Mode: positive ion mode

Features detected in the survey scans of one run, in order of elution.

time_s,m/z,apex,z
391,572.370,2.2e4,1
391,594.352,9.4e3,1
391,363.321,5.6e3,-
391,428.346,5.4e3,-
391,301.611,4.8e3,-
391,327.288,4.5e3,-
392,300.992,7.9e3,1
392,665.462,6.1e3,1
392,260.136,1.9e4,-
392,533.386,8.7e3,-
393,468.309,1.5e4,1
393,319.224,1.1e4,1
393,406.275,1.9e4,1
393,279.233,9.6e3,-
393,625.391,7.1e3,-
393,297.242,5.5e3,-
393,399.176,7.9e3,1
393,301.139,4.9e3,-
393,283.261,1.3e4,-
393,489.282,1.0e4,1
393,184.001,6.1e3,-
394,491.245,1.4e4,-
394,411.094,1.0e4,1
394,525.301,1.2e4,1
394,274.656,8.7e3,-
395,326.377,4.8e3,1
395,562.244,7.0e3,-
396,512.307,9.7e3,2
396,461.231,9.3e3,-
397,414.357,3.1e4,1
397,520.234,1.1e4,1
397,565.255,1.0e4,1
397,546.339,8.0e3,-
397,390.275,7.2e3,1
397,358.367,5.6e3,1
397,632.216,4.5e3,-
397,475.796,4.5e3,2
397,243.644,2.2e4,2
397,443.246,2.1e4,-
397,482.234,2.0e4,-
397,441.208,1.6e4,1
397,310.309,1.2e4,1
397,965.562,1.1e4,1
397,502.762,6.8e3,-
397,465.930,6.7e3,-
397,505.317,5.8e3,2
397,522.240,5.5e3,-
397,810.598,5.0e3,1
397,477.780,4.3e3,-
398,292.300,3.3e4,1
398,243.647,2.2e4,1
398,446.303,1.1e4,1
398,465.921,6.8e3,-
398,274.165,6.6e3,-
398,273.667,2.3e4,2
398,528.342,1.8e4,-
398,270.609,1.5e4,-
398,272.659,9.8e3,2
398,293.662,2.3e4,2
398,586.327,4.6e3,-
399,507.362,1.3e4,-
399,468.531,5.4e3,-
399,463.212,6.2e3,-
399,368.700,5.1e3,-
399,546.278,4.5e3,-
399,450.295,1.4e4,1
399,253.633,1.4e4,2
399,490.289,1.1e4,-
399,427.304,4.3e3,-
400,736.480,7.1e3,1
400,406.265,4.4e3,-
400,375.248,6.7e3,1
400,494.316,4.3e3,-
401,274.656,3.4e4,2
401,594.306,6.8e3,1
401,510.585,6.8e3,-
401,280.160,1.2e4,-
401,280.157,1.1e4,-
401,473.265,4.3e3,-
402,395.276,1.5e4,-
402,692.457,6.5e3,1
402,372.279,4.4e3,-
402,305.269,3.4e4,1
402,151.096,8.0e3,-
402,343.224,5.1e3,-
402,484.291,4.7e3,2
403,371.276,2.3e4,-
403,350.326,2.3e4,1
403,349.294,1.5e4,-
403,293.608,7.3e3,-
403,810.590,5.8e3,-
403,465.537,1.7e4,-
403,310.309,9.0e3,1
403,477.785,6.9e3,-
403,502.762,4.6e3,-
403,725.553,4.6e3,-
403,808.582,4.2e3,1
403,483.289,2.7e4,2
403,464.814,2.6e4,1
403,243.644,1.5e4,-
403,965.557,5.9e3,1
404,228.233,1.8e4,-
404,475.283,1.5e4,-
404,548.266,9.2e3,1
404,273.667,6.6e3,-
404,965.564,6.3e3,1
404,648.433,5.6e3,1
404,678.477,5.0e3,1
404,426.356,1.2e4,-
404,477.286,6.9e3,-
404,783.568,4.8e3,-
404,245.635,1.5e4,-
404,246.129,1.2e4,-
404,452.530,6.6e3,-
404,474.295,1.5e4,-
404,447.218,7.8e3,-
404,490.261,6.6e3,-
405,394.367,1.3e4,-
405,494.357,1.0e4,1
405,634.451,6.4e3,1
406,604.405,5.0e3,1
406,590.426,8.2e3,1
407,142.976,1.7e4,-
407,494.322,1.1e4,-
407,546.398,7.1e3,1
407,349.273,1.1e4,1
408,264.644,8.4e3,-
408,534.392,5.8e3,1
408,512.307,1.2e4,1
408,110.008,1.0e4,-
408,485.233,8.8e3,-
408,528.278,5.1e3,1
408,665.471,5.0e3,-
408,560.383,4.9e3,1
408,406.264,4.4e3,-
408,536.370,1.2e4,-
408,143.995,9.3e3,-
408,173.132,5.0e3,-
408,502.372,4.4e3,1
409,167.012,6.8e3,-
409,128.019,5.9e3,-
409,644.376,1.8e4,1
409,341.664,5.5e3,2
409,463.302,4.3e3,-
410,419.275,4.5e3,-
410,360.361,8.3e3,-
410,466.327,4.4e3,-
410,246.132,1.1e4,-
410,533.387,8.6e3,-
410,507.269,6.4e3,1
410,280.300,5.8e3,-
410,523.231,5.7e3,-
411,474.294,2.9e4,-
411,428.584,2.9e4,1
411,245.635,2.4e4,-
411,452.530,1.5e4,-
411,447.217,1.1e4,1
411,450.355,2.9e4,1
411,313.273,9.4e3,1
411,134.117,4.7e3,-
412,306.174,9.9e3,1
412,324.288,8.3e3,1
412,290.194,5.3e3,1
412,370.270,5.2e3,-
412,283.158,4.7e3,-
412,496.372,4.6e3,-
412,395.106,4.3e3,-
412,346.269,6.9e3,-
412,209.190,1.0e4,1
412,191.179,5.9e3,-
412,290.198,5.1e3,-
413,260.638,2.2e4,-
413,387.206,1.2e4,1
413,477.228,8.4e3,-
413,191.617,4.6e3,2
413,504.306,3.1e4,1
413,520.273,1.1e4,1
413,476.374,7.2e3,1
414,317.182,6.3e3,-
414,335.256,5.0e3,1
414,454.608,4.7e3,-
414,562.329,4.2e3,1
414,261.219,1.5e4,-
414,184.072,7.7e3,-
414,196.613,5.5e3,-
414,243.210,4.4e3,-
414,524.607,1.0e4,-
415,437.220,1.3e4,1
415,608.320,9.0e3,1
415,188.122,4.4e3,-
415,104.106,3.3e4,1
415,321.240,5.5e3,1
415,312.362,4.4e3,-
415,491.245,6.6e3,-
416,100.956,6.4e3,-
416,184.001,5.7e3,-
416,225.911,8.9e3,-
416,450.290,4.7e3,-
416,400.379,4.5e3,1
417,277.216,1.4e4,1
417,315.163,7.0e3,1
417,627.533,7.6e3,-
417,125.085,6.6e3,-
417,478.328,1.4e4,-
417,115.963,7.9e3,-
417,217.104,5.8e3,-
418,309.203,1.2e4,1
419,301.074,4.3e3,-
419,480.404,1.4e4,1
419,404.196,1.5e4,-
419,508.340,1.0e4,1
419,471.158,8.0e3,-
419,131.001,6.8e3,-
419,455.183,6.6e3,1
420,191.618,3.4e4,2
420,180.109,1.9e4,2
420,371.228,1.6e4,1
420,308.190,1.1e4,-
420,156.047,6.9e3,-
420,650.362,4.8e3,1
420,325.235,1.8e4,1
420,211.204,1.4e4,1
420,448.290,1.4e4,-
420,314.237,8.8e3,2
420,473.348,6.7e3,-
420,441.188,5.5e3,-
420,582.369,4.6e3,-
420,822.515,1.8e4,1
420,804.550,8.2e3,-
420,779.473,7.7e3,-
420,725.554,7.6e3,-
420,806.559,7.4e3,-
420,403.230,6.4e3,-
420,572.368,6.2e3,-
420,420.748,6.0e3,-
420,541.337,6.0e3,-
420,808.581,5.6e3,1
420,329.159,5.3e3,-
420,516.352,4.4e3,-
420,422.745,4.4e3,-
421,487.132,1.6e4,-
421,338.339,6.3e3,-
421,151.034,6.2e3,-
421,269.647,1.5e4,-
421,550.386,1.3e4,-
421,566.276,1.3e4,1
421,588.258,5.1e3,-
421,671.394,4.6e3,2
421,461.264,2.9e4,1
421,538.244,2.4e4,1
421,421.270,1.3e4,1
421,335.239,1.0e4,2
421,518.256,9.3e3,-
421,493.811,6.8e3,2
421,529.252,6.0e3,-
421,760.925,4.9e3,-
421,520.772,4.5e3,-
422,310.310,2.9e4,-
422,963.637,2.4e4,1
422,370.367,1.6e4,1
422,504.533,1.6e4,-
422,483.945,1.4e4,-
422,464.534,1.2e4,-
422,261.650,9.1e3,2
422,985.610,8.6e3,1
422,500.242,7.4e3,-
422,416.780,4.6e3,2
422,424.772,2.3e4,-
422,219.210,8.6e3,1
422,443.250,4.9e3,-
422,237.222,2.0e4,-
422,329.269,1.7e4,1
422,273.163,1.0e4,-
422,290.139,6.7e3,-
422,514.333,1.7e4,2
422,541.293,8.2e3,2
422,781.948,5.6e3,2
423,445.792,2.7e4,2
423,446.292,1.3e4,2
423,531.308,1.0e4,2
423,437.805,5.7e3,2
423,526.173,1.5e4,-
423,627.471,1.5e4,-
423,291.645,5.6e3,-
423,442.387,4.7e3,-
423,794.990,4.3e3,2
423,546.778,2.6e4,-
423,282.673,1.8e4,2
423,646.279,1.6e4,1
423,530.377,1.3e4,-
423,468.440,1.1e4,1
423,552.331,1.1e4,2
423,535.360,9.9e3,2
423,805.026,8.6e3,1
423,528.918,7.6e3,-
423,283.664,5.8e3,-
423,546.894,5.5e3,-
424,294.189,1.0e4,2
424,592.347,9.6e3,1
424,291.169,7.9e3,-
424,626.307,7.8e3,-
424,614.337,7.0e3,1
424,303.192,6.0e3,2
424,332.625,5.0e3,-
424,630.304,4.5e3,-
424,396.382,2.3e4,1
424,631.328,2.2e4,1
424,625.313,1.3e4,-
424,626.301,7.7e3,-
424,554.334,7.4e3,2
424,315.649,5.2e3,-
424,105.110,4.6e3,-
424,323.637,1.2e4,2
424,600.402,4.6e3,-
424,321.238,4.4e3,-
425,735.414,4.9e3,1
426,806.565,4.7e3,-
426,142.979,9.0e3,-
427,488.356,1.9e4,1
427,273.646,9.2e3,-
427,441.298,1.9e4,1
427,503.243,5.2e3,-
427,445.792,1.8e4,2
428,508.572,6.9e3,-
428,424.771,5.7e3,-
428,475.281,1.6e4,1
428,367.320,1.4e4,1
428,221.120,1.2e4,2
428,290.653,7.9e3,2
428,430.212,2.8e4,1
428,385.253,2.6e4,2
428,367.212,1.9e4,1
428,437.780,1.8e4,2
428,487.238,8.6e3,-
428,131.001,8.2e3,-
428,549.380,8.1e3,2
428,121.100,6.5e3,-
428,149.131,5.7e3,-
428,454.784,5.4e3,2
428,213.611,4.6e3,-
428,294.178,4.3e3,-
429,334.204,2.5e4,1
429,293.178,2.4e4,-
429,458.803,2.0e4,2
429,204.626,1.8e4,2
429,193.117,1.6e4,2
429,741.482,1.3e4,1
429,357.229,1.3e4,2
429,176.122,1.2e4,2
429,497.173,1.1e4,-
429,481.203,1.1e4,1
429,504.382,9.7e3,2
429,135.116,9.2e3,-
429,357.728,6.4e3,-
429,358.228,6.1e3,-
429,413.429,5.2e3,-
429,295.174,4.6e3,-
429,196.636,4.4e3,-
429,204.623,1.8e4,2
429,573.366,7.6e3,-
429,550.625,6.8e3,-
429,498.191,5.0e3,-
429,359.230,4.9e3,-
429,350.242,4.7e3,2
429,513.146,1.2e4,1
430,294.672,9.5e3,-
430,379.284,5.0e3,-
430,706.523,4.6e3,1
430,450.311,4.2e3,-
430,507.272,1.4e4,-
431,197.172,1.7e4,-
431,669.427,1.0e4,1
431,665.470,5.4e3,-
432,416.773,2.5e4,2
432,832.541,7.3e3,-
432,125.087,6.4e3,-
432,409.290,4.6e3,2
432,359.151,1.6e4,1
432,325.200,9.4e3,1
432,347.195,9.0e3,-
432,357.142,5.2e3,-
432,285.221,2.3e4,1
432,781.552,8.1e3,-
433,267.210,7.4e3,1
433,567.272,6.0e3,-
433,388.393,5.6e3,-
433,484.251,1.4e4,-
433,502.261,8.8e3,-
433,504.778,4.3e3,1
433,477.316,1.8e4,2
433,244.654,8.0e3,-
433,735.416,7.8e3,1
433,300.289,7.1e3,-
433,926.552,6.5e3,1
433,787.602,4.8e3,-
433,427.258,4.2e3,-
433,429.780,3.4e4,2
433,931.647,3.3e4,1
433,468.000,2.9e4,-
433,522.250,2.8e4,1
